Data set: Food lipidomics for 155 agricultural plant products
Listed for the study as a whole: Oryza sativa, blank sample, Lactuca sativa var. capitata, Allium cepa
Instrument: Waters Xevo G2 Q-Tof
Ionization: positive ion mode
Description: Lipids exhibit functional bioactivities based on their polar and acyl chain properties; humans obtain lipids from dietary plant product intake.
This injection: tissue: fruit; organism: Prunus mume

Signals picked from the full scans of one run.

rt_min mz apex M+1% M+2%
6.45 786.5747 4.7e2 - -
6.45 207.1624 3.7e2 - -
6.45 129.1025 3.5e2 - -
6.45 688.4852 1.1e3 - -
6.45 848.6699 1.0e3 - -
6.45 439.3602 9.7e2 - -
6.45 778.5419 9.1e2 - -
6.45 735.6518 7.3e2 - -
6.45 724.6320 6.2e2 - -
6.45 784.5800 5.4e2 - -
6.45 873.5348 3.4e2 - -
6.46 149.9312 1.4e3 - -
6.46 190.9599 1.2e3 - -
6.46 584.5504 7.6e2 - -
6.46 585.5602 6.4e2 - -
6.46 712.6113 5.1e2 - -
6.46 191.1810 3.4e2 - -
6.46 699.6065 1.4e3 - -
6.46 700.5999 8.5e2 - -
6.46 725.6731 8.4e2 - -
6.47 188.9560 8.6e2 - -
6.47 427.3735 6.2e2 - -
6.47 736.6473 5.6e2 36 -
6.47 682.5949 1.4e3 - -
6.47 807.7199 8.1e2 83 -
6.47 749.6471 7.9e2 - -
6.47 421.3884 6.0e2 - -
6.47 716.5217 5.5e2 - -
6.47 723.6410 5.0e2 - -
6.47 760.5581 4.2e2 - -
6.47 1463.9726 1.3e3 - -
6.47 147.9294 1.1e3 - -
6.47 156.1371 8.0e2 - -
6.47 807.7335 7.2e2 - -
6.47 397.3845 4.1e2 - -
6.48 688.5016 9.8e2 - -
6.48 735.6430 8.2e2 - -
6.48 409.3835 5.7e2 - -
6.48 784.5640 5.5e2 - -
6.48 637.5988 9.8e2 - -
